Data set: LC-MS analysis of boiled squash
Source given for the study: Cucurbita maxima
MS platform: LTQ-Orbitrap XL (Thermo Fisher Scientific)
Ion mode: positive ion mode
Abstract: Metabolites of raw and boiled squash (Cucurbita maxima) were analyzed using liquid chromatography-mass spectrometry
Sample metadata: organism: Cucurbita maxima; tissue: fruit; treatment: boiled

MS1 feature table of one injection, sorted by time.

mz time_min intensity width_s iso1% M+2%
235.167 43.45 6.4e4 14 - -
102.128 43.47 2.1e5 78 - -
146.980 43.50 4.9e5 32 - -
235.185 43.50 2.7e5 44 - -
235.175 43.50 1.8e5 20 - -
638.439 43.58 7.5e4 25 36 -
496.257 43.60 8.6e4 63 - -
146.980 43.73 5.3e5 28 - -
1278.706 43.73 9.5e4 65 - -
775.536 43.79 3.6e5 63 49 12
204.087 43.79 1.4e5 550 - -
360.362 43.79 1.2e5 11 23 -
975.544 43.79 9.7e4 67 - -
1279.208 43.82 1.4e5 67 45 -
757.525 43.82 1.2e5 63 - -
937.589 43.82 1.1e5 62 58 18
962.580 43.82 8.0e4 67 - -
654.509 43.82 7.5e4 57 43 -
956.622 43.84 5.9e5 63 25 5
983.650 43.84 2.0e5 60 38 -
146.980 43.89 5.1e5 29 - -
235.175 43.89 1.9e5 20 - -
235.187 43.89 1.4e5 19 10 -
1027.558 43.89 7.8e4 68 - -
982.646 43.92 3.7e5 62 - -
488.271 43.92 1.4e5 67 55 -
615.489 43.97 2.6e5 57 - -
961.577 44.00 3.2e5 70 - -
539.319 44.02 1.9e5 11 28 -
534.364 44.02 1.7e5 13 31 -
355.284 44.02 7.9e4 10 23 -
595.472 44.16 1.2e5 60 - -
1279.709 44.16 1.1e5 62 - -
200.201 44.21 6.0e5 13 11 -
312.362 44.21 5.9e4 15 24 -
496.340 44.35 3.2e5 18 23 -
235.192 44.61 8.6e4 36 14 -
235.185 44.66 2.7e5 73 - -
235.175 44.69 3.0e5 57 - -
146.980 44.77 5.7e5 24 - -
